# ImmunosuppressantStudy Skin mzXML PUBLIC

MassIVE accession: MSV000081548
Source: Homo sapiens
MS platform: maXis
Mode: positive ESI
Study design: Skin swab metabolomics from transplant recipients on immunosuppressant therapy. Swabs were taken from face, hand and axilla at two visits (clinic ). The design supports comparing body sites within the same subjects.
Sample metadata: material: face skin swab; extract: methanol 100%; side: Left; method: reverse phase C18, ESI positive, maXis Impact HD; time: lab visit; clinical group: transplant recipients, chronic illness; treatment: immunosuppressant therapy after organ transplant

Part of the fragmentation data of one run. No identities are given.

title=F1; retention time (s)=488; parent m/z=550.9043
549.3825, 100
548.3865, 34
447.2929, 31
434.3207, 30
429.2762, 34
369.2580, 31
329.2298, 45
313.1933, 30
312.2174, 35
311.2263, 28
298.3459, 52
273.1651, 33
265.1246, 30
251.1185, 28
239.1223, 29
210.0856, 31
181.0824, 29
175.1205, 39
173.1543, 73
117.0876, 48
115.0945, 32
114.0585, 28

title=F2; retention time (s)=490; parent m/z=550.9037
549.3758, 60
545.3561, 21
537.3911, 21
505.3372, 25
487.3169, 25
448.2965, 23
445.3142, 21
429.2799, 20
389.2529, 30
323.1640, 23
311.2205, 32
287.2713, 21
255.1550, 35
231.1953, 44
195.0996, 22
175.1303, 22
174.1549, 31
173.1540, 100
126.0671, 24
117.0920, 48

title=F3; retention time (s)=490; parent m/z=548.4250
543.3844, 24
487.3299, 25
445.3107, 26
429.2744, 30
427.2979, 23
372.2470, 21
371.2324, 22
369.2612, 24
342.3046, 19
313.2034, 21
291.2306, 19
245.1434, 19
231.1946, 25
228.1370, 20
227.1280, 24
209.0781, 20
189.1133, 22
175.1329, 50
174.1582, 25
173.1518, 100
117.0894, 48
115.1118, 56

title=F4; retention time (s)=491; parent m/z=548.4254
543.3915, 15
512.4003, 14
511.4034, 15
505.3412, 20
430.2823, 15
429.2765, 21
371.2393, 15
341.3008, 18
317.1724, 29
313.1969, 20
311.2191, 26
291.2053, 15
233.1724, 32
231.1955, 22
227.1265, 45
189.1103, 21
175.1320, 32
174.1544, 16
173.1530, 100
125.0962, 23
117.0912, 36
115.1132, 53

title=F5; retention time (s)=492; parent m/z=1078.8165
1078.8193, 41
661.4661, 5
629.4375, 4
551.3857, 4
521.3887, 6
483.3459, 5
426.2855, 4
379.1328, 4
289.2332, 4
233.1746, 18
231.1951, 30
175.1328, 12
174.1552, 10
173.2158, 5
173.1537, 100
163.1016, 5
159.1372, 6
157.1236, 5
140.0660, 4
117.0908, 21
115.1115, 35
99.0807, 4

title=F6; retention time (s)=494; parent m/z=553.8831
553.8826, 100
552.3785, 8
551.6320, 39
550.6279, 35
481.0640, 9
446.3264, 9
391.2690, 11
371.2384, 10
370.2426, 8
342.8553, 9
339.1154, 8
305.1469, 9
261.1435, 8
235.1307, 8
214.1490, 9
212.1034, 9
207.1035, 8
191.0648, 9
179.0675, 12
153.0183, 9
136.1230, 8
95.0491, 8

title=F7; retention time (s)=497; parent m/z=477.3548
477.3542, 100
475.5461, 5
475.3293, 4
475.2771, 4
417.3042, 5
388.2569, 6
362.1951, 10
233.1361, 5
205.2014, 5
190.1078, 7
137.1121, 6
135.0376, 6
110.1033, 5
109.0631, 7
97.0666, 7

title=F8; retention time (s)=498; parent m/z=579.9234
577.4060, 44
429.2836, 47
391.3394, 57
351.0338, 34
321.1617, 57
314.1594, 36
311.2202, 34
265.1378, 31
237.1180, 35
231.1955, 41
191.0590, 31
185.1351, 42
183.0977, 33
181.1332, 43
173.1541, 100
173.1355, 38
139.0802, 66
135.0816, 35
123.1195, 35
117.0909, 73
115.1109, 34
109.0672, 36

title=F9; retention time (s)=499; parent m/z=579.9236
577.4078, 34
561.3785, 14
505.3311, 18
503.3516, 19
488.3281, 14
445.3110, 15
430.2853, 20
429.2804, 17
427.3020, 31
389.2496, 25
371.2754, 14
369.2615, 36
331.2121, 19
313.1986, 17
311.2176, 20
231.1956, 58
174.1577, 22
173.1535, 100
173.1317, 18
117.0913, 34
115.1110, 28
97.0671, 20

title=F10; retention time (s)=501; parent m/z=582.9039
582.9040, 100
563.3861, 2
543.3864, 4
505.3352, 2
503.3446, 3
488.3183, 2
447.2888, 2
445.3031, 2
429.2857, 4
428.3058, 2
371.2401, 3
369.2584, 5
311.2164, 4
231.1954, 4
211.0952, 2
173.1526, 6
173.1311, 2
123.0423, 2
117.0892, 3
115.1105, 5
105.0699, 3
85.0173, 2

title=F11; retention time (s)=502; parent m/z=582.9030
582.9030, 100
430.2875, 3
429.2815, 3
372.2422, 3
371.2375, 3
369.2606, 3
313.1971, 2
312.2260, 3
311.2214, 3
293.1369, 2
275.1646, 2
195.1019, 3
174.1552, 2
173.1530, 4
167.1063, 3
149.0963, 2
115.1104, 3
109.0652, 2

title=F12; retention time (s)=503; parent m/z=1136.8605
1136.8625, 39
686.4416, 8
607.3748, 7
483.3508, 7
477.3446, 7
475.3810, 7
475.2216, 7
473.3612, 9
426.3435, 7
349.2653, 8
289.2374, 15
259.2206, 8
233.1756, 25
231.1942, 28
175.1316, 8
174.1570, 26
173.1530, 100
133.1054, 8
117.0899, 12
115.1114, 38
115.0767, 7
87.0476, 8

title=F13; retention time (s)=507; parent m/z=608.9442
607.4271, 29
606.4361, 30
561.3979, 30
430.2967, 27
429.2813, 36
399.3021, 26
369.2676, 31
354.1489, 26
310.3109, 33
283.1614, 29
263.2611, 32
262.2515, 100
255.2281, 30
233.1788, 32
199.1111, 29
185.1352, 26
183.1016, 52
173.1543, 88
169.0986, 42
151.1150, 29
123.0400, 26
115.1109, 74

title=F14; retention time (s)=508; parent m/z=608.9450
503.3535, 17
485.3435, 14
480.1075, 16
429.2847, 32
427.3013, 20
389.2514, 14
387.2702, 13
371.2342, 39
369.2620, 20
293.2255, 14
283.2660, 21
262.2489, 42
233.1805, 14
232.1995, 14
231.1930, 36
205.1016, 14
183.1020, 14
175.1335, 28
173.1540, 100
117.0892, 42
116.1136, 21
115.1106, 53

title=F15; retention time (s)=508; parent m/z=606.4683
604.4681, 17
603.4271, 13
503.3553, 14
485.3423, 13
429.2852, 12
387.2769, 12
371.2451, 19
313.1943, 12
311.2232, 22
291.2174, 11
289.2289, 13
234.1737, 12
233.1728, 26
231.1950, 31
175.1324, 27
174.1541, 15
173.1522, 100
135.1171, 17
118.0962, 12
117.0909, 43
115.1112, 41
115.0752, 12

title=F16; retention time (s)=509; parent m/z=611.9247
611.9238, 100
608.4700, 2
543.3846, 3
505.3264, 3
485.3330, 2
447.2917, 3
429.2743, 3
387.2724, 7
370.2654, 4
369.2628, 4
293.1693, 2
289.2378, 2
255.1656, 3
231.1959, 2
185.1325, 3
173.1542, 11
117.0910, 5
115.1109, 5

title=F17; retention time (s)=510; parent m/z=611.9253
611.9254, 100
601.4325, 3
504.3514, 2
503.3526, 2
487.3260, 2
485.3512, 2
446.3232, 2
430.2824, 2
429.2827, 3
427.2935, 3
411.3581, 2
371.2429, 3
369.2636, 5
311.2216, 3
283.2624, 2
255.1578, 2
231.1964, 2
227.1277, 2
174.1580, 3
173.1535, 15
149.1047, 2
115.1117, 3

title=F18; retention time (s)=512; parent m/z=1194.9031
1194.9037, 64
1036.6709, 8
858.1704, 9
764.9637, 9
451.7195, 9
366.2129, 9
360.9537, 9
297.1400, 8
291.2127, 12
290.2339, 20
289.2341, 18
241.1588, 10
233.1771, 9
231.1932, 43
231.1521, 8
175.1321, 15
174.1451, 15
173.1536, 100
139.0617, 9
117.0927, 17
115.1114, 52
101.0690, 8

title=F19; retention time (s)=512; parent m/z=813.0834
811.5567, 26
810.5419, 25
795.5396, 32
679.4643, 26
429.2841, 31
371.2355, 49
341.1566, 24
331.2035, 23
313.1967, 25
294.2156, 29
291.2180, 36
267.1618, 25
255.1584, 32
244.1648, 28
239.2360, 25
234.1758, 26
233.1727, 78
227.1268, 33
176.1384, 26
175.1322, 54
117.0915, 100
115.0726, 37

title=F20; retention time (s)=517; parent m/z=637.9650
636.4411, 27
601.4451, 20
563.3779, 18
501.3521, 21
485.3458, 21
447.3025, 18
411.3512, 22
372.2455, 24
369.2552, 23
331.2081, 18
317.1718, 22
311.2974, 28
311.2174, 20
283.2624, 26
231.1990, 30
179.1127, 24
177.1299, 21
174.1536, 22
173.1524, 100
159.1382, 25
117.0929, 31
115.1113, 30

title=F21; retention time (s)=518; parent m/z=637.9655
621.4214, 13
487.3259, 18
485.3386, 14
448.2966, 10
447.2885, 10
445.3200, 15
427.2999, 23
387.2673, 14
371.2402, 15
369.2637, 15
311.2191, 13
289.2411, 19
233.1749, 15
232.1984, 10
231.1950, 26
185.1350, 15
175.1321, 20
174.1560, 19
173.1537, 100
117.0910, 33
115.1120, 50
97.1013, 10

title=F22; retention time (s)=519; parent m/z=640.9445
640.9445, 100
621.4178, 2
619.4363, 2
505.3528, 4
504.3630, 2
488.3259, 2
487.3199, 3
486.3436, 2
429.2838, 3
427.2975, 3
387.2726, 3
372.2398, 2
371.2413, 3
369.2599, 2
311.2948, 3
289.2364, 2
231.1953, 4
174.1581, 2
173.1524, 13
117.0910, 3
115.1119, 6

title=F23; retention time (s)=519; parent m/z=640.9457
640.9451, 100
622.4236, 2
601.4315, 2
505.3396, 1
503.3543, 2
501.3340, 2
488.3297, 2
485.3451, 2
445.3150, 1
429.2832, 2
427.3039, 2
387.2672, 2
371.2398, 5
369.2623, 2
317.1756, 2
311.2178, 3
283.2600, 1
233.1732, 1
231.1966, 4
173.1533, 5
117.0896, 2
115.1115, 3

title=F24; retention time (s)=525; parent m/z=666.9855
665.4423, 25
664.6255, 42
664.5523, 35
664.4794, 27
650.5007, 24
601.4232, 23
387.2728, 28
377.2262, 28
371.2380, 31
312.3027, 37
311.2930, 74
310.2788, 29
309.2794, 87
263.9584, 26
251.1268, 26
233.1767, 34
233.0791, 29
232.1983, 23
231.1931, 67
175.1312, 26
173.1532, 100
95.0879, 24

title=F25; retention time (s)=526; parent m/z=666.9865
664.4910, 26
563.3867, 22
448.2971, 19
445.3108, 19
429.2778, 30
371.2398, 49
355.1502, 23
312.2943, 27
311.2971, 69
311.2183, 19
309.2776, 51
289.2341, 23
233.1752, 42
231.1949, 68
203.1327, 20
175.1322, 33
174.1587, 19
173.1540, 84
157.1248, 23
117.0903, 100
115.1099, 54
115.0794, 21

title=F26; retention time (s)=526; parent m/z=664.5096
664.4998, 12
662.4642, 20
661.4608, 16
621.4124, 18
563.3724, 12
495.2702, 15
429.2860, 16
387.2791, 14
371.2418, 13
319.1902, 13
311.2942, 57
311.2134, 13
309.2772, 45
291.2104, 12
233.1730, 36
231.1936, 33
189.1508, 13
175.1334, 20
174.1565, 32
173.1517, 100
117.0913, 38
115.1105, 18

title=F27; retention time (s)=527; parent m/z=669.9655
669.9669, 100
561.3887, 2
545.3683, 2
446.3154, 2
429.2844, 3
427.3023, 3
417.2213, 5
411.3572, 3
409.2077, 2
387.2731, 2
385.2362, 2
371.2394, 4
314.2054, 2
313.2003, 3
235.1260, 2
231.1969, 4
185.1325, 3
174.1570, 4
173.1525, 18
117.0901, 3
115.1114, 4
113.0567, 2

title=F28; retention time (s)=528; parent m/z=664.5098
662.4645, 9
661.4608, 12
601.4269, 11
505.3356, 9
495.2611, 10
445.3119, 11
429.2795, 19
427.3021, 9
371.2394, 21
369.2617, 10
311.2934, 13
311.2168, 9
309.2805, 11
249.2089, 9
234.1770, 8
233.1740, 13
231.1941, 31
175.1324, 23
174.1549, 10
173.1537, 100
117.0905, 38
115.1119, 36

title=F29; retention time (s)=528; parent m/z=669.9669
669.9670, 100
601.4216, 2
563.3791, 1
543.3815, 2
487.3254, 3
430.2853, 2
429.2863, 2
427.3073, 2
417.2231, 2
411.3596, 1
387.2692, 2
371.2417, 4
369.2617, 4
313.1989, 2
311.2211, 2
289.2375, 1
231.1930, 3
191.1583, 1
174.1557, 2
173.1532, 9
117.0898, 5
115.1127, 5

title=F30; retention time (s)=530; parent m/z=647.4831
647.4837, 34
645.4663, 100
645.0720, 9
643.9597, 14
519.3604, 10
474.2997, 9
391.2516, 12
389.2308, 11
361.1972, 13
339.2324, 10
331.2056, 9
324.2997, 8
320.1877, 12
305.1776, 15
293.1781, 9
257.2358, 9
230.0449, 9
220.0997, 9
203.0731, 9
124.0871, 9
123.0400, 15
117.0791, 9

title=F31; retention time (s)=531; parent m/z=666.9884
561.4003, 7
543.3835, 14
487.3228, 9
485.3431, 9
445.3136, 7
429.2808, 14
427.3015, 8
387.2710, 11
371.2416, 20
369.2601, 15
311.2976, 7
311.2183, 13
309.2815, 8
255.1572, 8
233.1758, 13
231.1953, 24
175.1338, 11
174.1575, 9
173.1537, 100
157.1222, 8
117.0904, 25
115.1120, 32

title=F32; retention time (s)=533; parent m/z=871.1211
868.5806, 29
867.5406, 23
853.5920, 39
737.4949, 29
679.4567, 29
651.1813, 22
622.4101, 35
621.4023, 44
615.4194, 26
349.2666, 22
331.2279, 36
309.2163, 25
291.2181, 23
280.2635, 24
234.1759, 24
233.1721, 78
215.1262, 22
211.0998, 24
175.1319, 100
157.1048, 25
117.0911, 77
117.0683, 23

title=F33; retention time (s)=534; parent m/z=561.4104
561.4095, 100
559.6649, 4
559.5139, 25
559.3900, 11
513.2059, 4
501.3958, 7
405.2969, 4
399.2179, 4
379.2450, 4
328.3032, 4
303.1952, 4
282.2730, 4
276.1212, 4
262.1428, 4
256.2277, 3
249.1045, 5
235.1257, 4
209.0790, 4
201.1336, 4
200.8710, 4
160.0865, 4
140.0706, 4

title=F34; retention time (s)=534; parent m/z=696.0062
694.4737, 31
693.4654, 23
630.4082, 21
629.4039, 22
519.4006, 23
506.3401, 21
485.3488, 30
427.2948, 22
415.2106, 35
411.3666, 24
380.2525, 24
379.2353, 25
372.2361, 31
369.2632, 28
357.2056, 27
233.1767, 40
183.1019, 30
175.1309, 43
174.1529, 23
173.1535, 100
117.0903, 43
115.1093, 45

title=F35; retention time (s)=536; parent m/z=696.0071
679.4587, 23
561.3958, 15
544.3862, 15
543.3795, 18
445.3146, 31
429.2820, 35
415.2053, 19
387.2694, 19
371.2358, 31
369.2608, 24
347.2806, 14
311.2145, 17
255.1526, 14
233.1713, 19
231.1945, 29
203.1108, 17
175.1290, 30
174.1582, 31
173.1526, 100
118.0943, 20
117.0895, 31
115.1121, 72

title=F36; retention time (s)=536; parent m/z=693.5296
691.5149, 16
691.4627, 12
690.4790, 10
679.4521, 9
487.3250, 12
430.2787, 9
429.2827, 15
427.3041, 9
387.2718, 10
371.2390, 14
369.2610, 16
291.2166, 11
290.2343, 10
289.2347, 17
233.1741, 28
232.1988, 9
231.1946, 30
175.1306, 20
173.1531, 100
117.0894, 29
115.1110, 50
115.0752, 10

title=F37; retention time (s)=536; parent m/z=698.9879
698.9868, 100
679.4570, 2
659.4702, 2
504.3589, 2
503.3513, 2
487.3261, 2
486.3633, 2
429.2816, 3
427.3017, 5
417.2229, 3
371.2414, 2
369.2591, 3
317.1720, 2
313.1897, 2
311.2153, 2
231.1950, 8
231.1691, 2
214.1581, 2
174.1579, 6
173.1530, 14
117.0901, 4
115.1108, 6

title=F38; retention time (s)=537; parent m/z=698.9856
698.9858, 100
679.4628, 2
677.4712, 2
659.4799, 2
601.4285, 3
561.3898, 2
487.3207, 3
445.3070, 2
430.2810, 2
429.2825, 4
427.3032, 2
417.2279, 2
371.2403, 3
369.2600, 3
313.1965, 3
311.2205, 2
231.1951, 4
214.1538, 2
174.1559, 4
173.1518, 8
117.0915, 3
115.1112, 5

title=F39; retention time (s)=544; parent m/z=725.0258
723.4917, 18
685.4372, 14
679.4527, 14
503.3404, 14
487.3234, 14
429.2785, 15
427.3053, 13
411.3657, 19
387.2676, 15
371.2427, 28
289.2428, 15
283.2658, 24
267.1617, 15
233.1718, 24
232.1948, 18
231.1968, 32
173.1537, 100
165.0584, 13
141.0910, 16
117.0925, 25
115.1115, 52
87.0436, 15

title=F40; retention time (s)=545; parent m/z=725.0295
559.3784, 7
503.3552, 8
429.2816, 10
427.3055, 10
387.2705, 14
371.2460, 9
370.2612, 10
313.2007, 11
311.2171, 9
291.2244, 9
289.2352, 26
284.2637, 10
233.1767, 16
231.1930, 37
214.1559, 9
175.1337, 22
174.1574, 9
173.1540, 100
117.0900, 37
116.1153, 11
115.1112, 58
115.0768, 8

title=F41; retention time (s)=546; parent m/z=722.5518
720.4979, 14
679.4598, 19
601.4305, 13
545.3604, 10
487.3279, 14
485.3457, 12
429.2816, 14
371.2409, 22
369.2601, 12
313.2016, 14
289.2380, 13
283.2680, 14
233.1736, 35
231.1958, 65
175.1335, 11
174.1564, 16
173.1532, 100
118.0965, 12
117.0907, 52
115.1113, 38
115.0771, 14
101.0972, 12

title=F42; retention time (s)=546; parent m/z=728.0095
728.0103, 100
725.5879, 3
621.4335, 2
561.3964, 2
545.3684, 3
487.3240, 2
445.3091, 3
430.2891, 3
429.2847, 2
427.3015, 3
372.2415, 3
371.2403, 4
369.2615, 3
311.2198, 4
289.2361, 2
279.1184, 3
233.1753, 2
231.1938, 6
173.1529, 17
117.0905, 3
115.1111, 5
97.1007, 2

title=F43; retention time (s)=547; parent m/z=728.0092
728.0093, 100
725.5876, 2
679.4662, 3
619.4344, 2
543.3848, 2
487.3282, 3
485.3379, 2
429.2798, 4
427.3030, 3
371.2394, 2
369.2650, 4
347.2745, 2
311.2203, 2
301.2217, 2
255.1582, 2
232.1975, 2
231.1953, 4
214.1548, 2
174.1560, 3
173.1536, 22
117.0902, 6
115.1120, 5

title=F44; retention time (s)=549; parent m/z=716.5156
716.5112, 21
713.5159, 14
559.4400, 12
503.3581, 13
473.3856, 17
445.2415, 13
431.2812, 13
429.2842, 21
371.2365, 24
369.2618, 22
347.2685, 13
309.2341, 12
283.2651, 13
233.1735, 15
231.1940, 20
189.1427, 13
175.1312, 28
174.1545, 14
173.1537, 100
159.1370, 14
117.0908, 27
115.1132, 26

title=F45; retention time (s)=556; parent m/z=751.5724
749.4950, 8
679.4493, 10
671.9621, 8
661.4738, 11
601.4308, 8
559.3757, 9
543.3724, 8
429.2824, 15
371.2385, 20
291.2197, 9
289.2388, 13
243.1731, 9
233.1762, 46
231.1953, 28
227.1989, 13
175.1313, 23
174.1581, 9
173.1529, 100
117.0907, 33
115.1127, 33
115.0746, 14
87.0429, 9

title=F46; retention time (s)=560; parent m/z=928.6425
928.6487, 60
926.6458, 28
926.1675, 31
925.7250, 28
925.6683, 36
765.4985, 26
487.3133, 27
429.2823, 34
417.2465, 24
327.1758, 26
287.1796, 33
261.1709, 72
233.1778, 52
221.1384, 33
204.1255, 35
203.1256, 55
175.1326, 49
164.1082, 28
157.1224, 33
145.0822, 40
117.0925, 63
87.0430, 100

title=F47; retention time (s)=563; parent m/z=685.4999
685.5007, 47
683.5569, 16
683.4922, 7
682.5676, 15
679.4359, 6
619.4946, 6
615.5899, 5
569.3220, 7
432.2889, 10
429.2626, 6
403.2389, 6
403.1711, 6
402.2344, 29
401.2291, 100
399.2121, 9
386.2385, 7
361.2368, 13
360.0304, 7
317.1744, 8
275.1361, 7
153.0895, 6
99.0450, 6

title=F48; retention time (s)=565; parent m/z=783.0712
780.5900, 13
680.4758, 15
659.4806, 14
621.4154, 20
617.4337, 16
601.4289, 20
503.2959, 19
501.2800, 13
487.3282, 16
347.2695, 17
313.2111, 16
290.2441, 14
234.1806, 16
233.1729, 20
231.1920, 34
203.1330, 14
191.1667, 14
173.1534, 100
157.1198, 13
149.0998, 15
117.0904, 36
115.1113, 53

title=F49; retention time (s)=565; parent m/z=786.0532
786.0510, 100
783.7224, 5
783.5552, 8
775.5706, 5
769.6870, 4
677.4712, 5
660.4856, 5
545.3717, 5
487.3185, 5
371.2354, 9
281.2426, 4
255.1563, 5
235.1293, 5
233.1749, 4
232.1998, 5
231.1957, 7
214.1516, 6
191.0731, 4
173.1518, 17
117.0923, 7
115.1118, 17
87.0436, 5

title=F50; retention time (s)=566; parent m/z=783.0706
781.5192, 8
780.6116, 8
659.4683, 8
619.4391, 8
501.2859, 8
485.3441, 8
443.2819, 9
429.2820, 15
371.2395, 13
369.2563, 19
347.2808, 8
313.2025, 7
311.2188, 9
307.2482, 7
289.2373, 19
233.1744, 19
231.1952, 20
175.1324, 22
173.1527, 100
117.0913, 31
116.1146, 7
115.1091, 19

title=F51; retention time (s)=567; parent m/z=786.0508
786.0507, 100
783.5715, 4
783.5269, 9
783.0675, 4
621.4401, 4
543.3857, 5
524.8533, 4
429.2856, 5
369.2665, 6
347.2810, 3
311.2151, 4
289.2317, 3
234.1836, 3
233.1773, 4
232.1992, 3
231.1947, 11
191.1657, 3
185.1370, 3
174.1542, 4
173.1530, 15
117.0906, 4
115.1126, 13

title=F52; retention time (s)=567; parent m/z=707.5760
707.5777, 100
705.7924, 9
705.5237, 19
668.4667, 9
648.4527, 10
583.4268, 10
478.2988, 9
451.2821, 9
406.2847, 8
383.3016, 8
310.2796, 11
283.2618, 10
266.1828, 9
263.9554, 8
261.1448, 12
255.2299, 16
226.9566, 9
185.1164, 8
133.0996, 8
126.0694, 8
117.0900, 9
79.0587, 8

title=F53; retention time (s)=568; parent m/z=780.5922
679.4725, 7
677.4647, 7
545.3642, 8
543.3852, 8
485.3459, 10
429.2838, 10
427.3012, 8
371.2419, 8
369.2575, 9
349.2578, 7
347.2779, 12
311.2173, 8
297.2878, 7
289.2354, 12
249.2035, 7
233.1724, 19
231.1941, 44
175.1324, 20
174.1561, 12
173.1533, 100
117.0906, 32
115.1115, 33

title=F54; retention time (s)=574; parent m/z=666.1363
664.5598, 56
663.5535, 100
621.4207, 11
447.2986, 27
439.1978, 13
399.2397, 15
389.2546, 12
385.2295, 15
329.2458, 10
313.2063, 11
312.2979, 24
311.2952, 63
310.2815, 11
309.2764, 23
235.1482, 10
233.1742, 11
207.1494, 11
175.1340, 12
124.0853, 10
117.0905, 12
115.0755, 14
93.0725, 13

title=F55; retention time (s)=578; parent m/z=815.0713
815.0726, 100
543.3856, 4
503.3527, 4
502.3032, 4
485.3432, 4
430.2780, 4
429.2781, 9
428.3057, 4
387.2667, 6
371.2386, 7
313.1923, 5
311.2188, 5
289.2376, 4
255.1548, 4
249.2129, 5
233.1761, 8
231.1938, 15
214.1586, 8
175.1308, 4
174.1556, 6
173.1542, 21
115.1115, 14

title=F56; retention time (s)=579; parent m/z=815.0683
815.0707, 100
811.6023, 7
738.4822, 5
737.5273, 5
675.4697, 5
545.3644, 6
488.3142, 4
487.3230, 6
485.3494, 4
445.3150, 8
430.2813, 4
429.2816, 11
371.2375, 5
311.2202, 4
255.1566, 5
243.1755, 4
231.1926, 14
214.1572, 6
174.1586, 6
173.1529, 34
117.0903, 6
115.1115, 9

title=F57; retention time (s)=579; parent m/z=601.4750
601.4764, 37
599.5273, 12
599.4600, 16
543.4686, 7
509.2971, 8
496.8266, 7
343.2235, 11
325.1605, 7
309.2787, 10
263.1615, 9
262.1509, 12
261.1442, 100
223.0982, 7
211.2065, 7
205.0852, 9
182.0883, 7
177.0952, 8
135.1184, 8
133.0835, 8
122.0676, 7
105.0676, 7
101.0687, 7

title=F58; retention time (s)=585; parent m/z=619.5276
619.5251, 100
617.4694, 16
617.4133, 16
616.5728, 11
598.5799, 9
540.0172, 17
393.9586, 10
338.2616, 10
308.9502, 12
291.1935, 11
285.9529, 9
270.0044, 9
269.1347, 12
255.1130, 9
235.1314, 12
227.1998, 10
176.1165, 9
157.1000, 9
153.0430, 9
149.0561, 9
131.1050, 9
101.0670, 9

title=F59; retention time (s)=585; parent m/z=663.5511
663.5500, 100
646.8541, 9
619.5400, 9
548.3648, 10
529.4666, 10
496.2588, 11
495.3375, 9
448.2552, 8
400.2539, 8
383.1432, 9
359.1615, 10
325.1254, 9
321.1625, 14
311.2963, 27
310.2779, 10
309.2785, 45
242.2794, 8
201.1679, 9
195.0992, 10
195.0658, 11
124.0872, 11
87.0473, 9

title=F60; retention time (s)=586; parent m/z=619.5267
619.5271, 100
617.5364, 10
617.4742, 12
559.5340, 7
557.9853, 7
539.9998, 8
375.1769, 7
363.2271, 7
349.9753, 8
333.1931, 7
324.1781, 7
309.0904, 9
305.1050, 7
291.2341, 7
291.1933, 7
281.2413, 7
276.9430, 7
209.0765, 8
193.0822, 11
169.0362, 7
148.1190, 7
95.0821, 7

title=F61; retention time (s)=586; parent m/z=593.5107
593.5106, 100
520.2598, 9
481.3784, 8
463.2819, 9
461.2328, 8
447.2817, 9
441.1705, 9
424.9754, 8
377.2511, 12
349.2715, 8
342.1733, 9
339.1923, 9
313.1581, 9
311.1995, 10
283.2448, 9
259.1276, 9
253.9318, 8
221.1233, 8
218.9108, 9
195.1048, 10
135.0725, 9
97.0967, 8

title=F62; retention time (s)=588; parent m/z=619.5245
619.5225, 100
617.4703, 11
617.4069, 8
477.9715, 7
475.9953, 6
463.1931, 6
447.2433, 6
445.3208, 6
423.1787, 7
351.2129, 7
329.2712, 7
322.1729, 7
311.2860, 8
309.3002, 6
308.2364, 6
305.1778, 5
283.1211, 6
269.9287, 6
211.0964, 6
208.0697, 6
204.9760, 6
195.1324, 6

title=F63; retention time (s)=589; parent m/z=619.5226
619.5237, 100
617.4895, 9
559.2878, 9
540.0077, 15
536.3611, 7
477.9940, 8
457.9719, 7
455.9975, 9
393.9736, 8
347.1637, 6
345.2369, 7
343.1236, 7
317.8762, 7
309.3138, 8
291.1689, 6
279.1639, 10
245.9442, 7
225.1058, 6
211.0928, 12
157.1184, 11
117.0907, 7
113.0629, 8
